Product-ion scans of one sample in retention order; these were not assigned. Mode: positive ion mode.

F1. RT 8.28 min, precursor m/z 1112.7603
strong (>30%): 398.335 352.314 444.358 380.319 1053.105 426.343 1054.121 880.900 370.332 940.931

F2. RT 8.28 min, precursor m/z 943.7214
strong (>30%): 831.896 719.727 942.037 607.567 832.884 629.620 631.633
medium (5-30%): 720.731 833.886 495.394

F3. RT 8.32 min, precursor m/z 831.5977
strong (>30%): 719.726 607.560 720.729
medium (5-30%): 150.181 608.567 721.733 477.375 495.393 533.459 391.420

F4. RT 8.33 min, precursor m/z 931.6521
strong (>30%): 929.013 305.212 259.189 323.228 871.941 930.023 872.938 277.204 759.771 647.612

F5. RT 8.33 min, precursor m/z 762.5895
strong (>30%): 650.695 538.530 651.697 382.355 380.335
medium (5-30%): 306.240 288.229 604.680 494.519 539.533

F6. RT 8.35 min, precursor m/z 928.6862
strong (>30%): 927.003 323.226 305.211 871.943 756.803 759.774 644.640
medium (5-30%): 259.189 868.973 702.658

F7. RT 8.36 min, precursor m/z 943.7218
strong (>30%): 831.889 719.726 942.037 607.564 720.727 832.888 629.625
medium (5-30%): 589.542 941.020 631.648

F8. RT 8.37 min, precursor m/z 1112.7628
strong (>30%): 380.317 352.317 1054.115 398.336 444.366 408.331 334.300 708.699 1053.114 993.046

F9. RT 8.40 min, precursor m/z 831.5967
strong (>30%): 719.720 607.555 720.722
medium (5-30%): 608.558 589.534 267.178 721.734 495.386 533.455 773.857

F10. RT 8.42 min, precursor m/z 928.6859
strong (>30%): 323.225 756.801 926.998 305.211 871.929 868.967 259.188 644.638 869.966 816.839

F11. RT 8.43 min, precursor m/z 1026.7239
strong (>30%): 418.329 967.030 400.318 336.273 682.668 794.830 968.040 354.293 344.307 570.500

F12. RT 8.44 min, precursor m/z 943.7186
strong (>30%): 942.032 832.885 831.875 719.727 607.557 629.623 941.022 720.713
medium (5-30%): 477.372 590.555

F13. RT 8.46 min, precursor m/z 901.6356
strong (>30%): 831.882 832.886 897.993 898.991 899.998 833.884
medium (5-30%): 834.905 173.213 645.612 431.094

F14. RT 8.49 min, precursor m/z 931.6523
strong (>30%): 323.044 871.436 305.037 929.486 928.479 287.031 699.326 259.043 277.047
medium (5-30%): 872.441

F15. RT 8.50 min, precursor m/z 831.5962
strong (>30%): 719.314 607.209 720.314
medium (5-30%): 608.217 533.160 721.328 335.144 589.206 391.196 495.112

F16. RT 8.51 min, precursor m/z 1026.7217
strong (>30%): 966.491 418.091 570.182 682.280 354.094 400.091 967.491 794.386 326.102 855.391

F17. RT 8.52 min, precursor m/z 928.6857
strong (>30%): 323.041 871.433 259.041 305.036 868.469
medium (5-30%): 759.335 644.272 277.046 287.028 756.373

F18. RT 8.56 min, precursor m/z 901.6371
strong (>30%): 831.419 833.431 899.487 832.412 834.427 897.487 898.485
medium (5-30%): 362.840 226.904 430.822

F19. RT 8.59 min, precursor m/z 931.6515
strong (>30%): 322.990 871.292 928.330 304.983 929.329 286.984
medium (5-30%): 872.299 277.002 587.124 258.998

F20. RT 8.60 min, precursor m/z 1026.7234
strong (>30%): 966.315 967.327 794.246 418.024 326.047 354.036 682.165 400.019 308.045 372.035

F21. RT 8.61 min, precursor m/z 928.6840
strong (>30%): 322.991 871.286 868.320 759.213 304.985 926.324 587.136 259.001 872.302 286.984

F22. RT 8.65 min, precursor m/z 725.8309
strong (>30%): 685.180
medium (5-30%): 687.170 686.164 708.366 724.274 722.325 612.648 705.543 723.677 655.243

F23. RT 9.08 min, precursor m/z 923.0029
strong (>30%): 789.987 321.925 677.962 565.953 566.958 543.958 706.613 359.925
medium (5-30%): 342.917 563.966

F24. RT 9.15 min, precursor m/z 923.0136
strong (>30%): 923.020 789.993 565.963 677.971 426.281
medium (5-30%): 566.938 546.965 207.963 543.964 674.900

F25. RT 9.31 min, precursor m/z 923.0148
strong (>30%): 923.011 789.997 677.982 453.954 565.959 340.929
medium (5-30%): 675.981 494.966 451.948 790.994

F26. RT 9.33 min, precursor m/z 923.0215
strong (>30%): 677.962 923.012 565.954 789.989
medium (5-30%): 566.937 321.946 658.995 678.995 453.950 342.917

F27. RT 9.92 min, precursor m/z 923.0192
strong (>30%): 923.017 789.993 565.967 321.938 678.975 453.962 677.989
medium (5-30%): 684.687 667.780 454.930

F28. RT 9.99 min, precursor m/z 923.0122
strong (>30%): 789.980 677.972 320.928 431.951
medium (5-30%): 321.934 681.090 565.967 433.945 790.984 546.009

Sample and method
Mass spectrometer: micrOTOF-Q II
Study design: A tomato plant grown in a garden was swabbed with ethyl acetate soaked swabs at stems, branches, leaves and surrounding soil.
Run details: run type: blank
Study: Tomato Plant 3D Swabs with controls
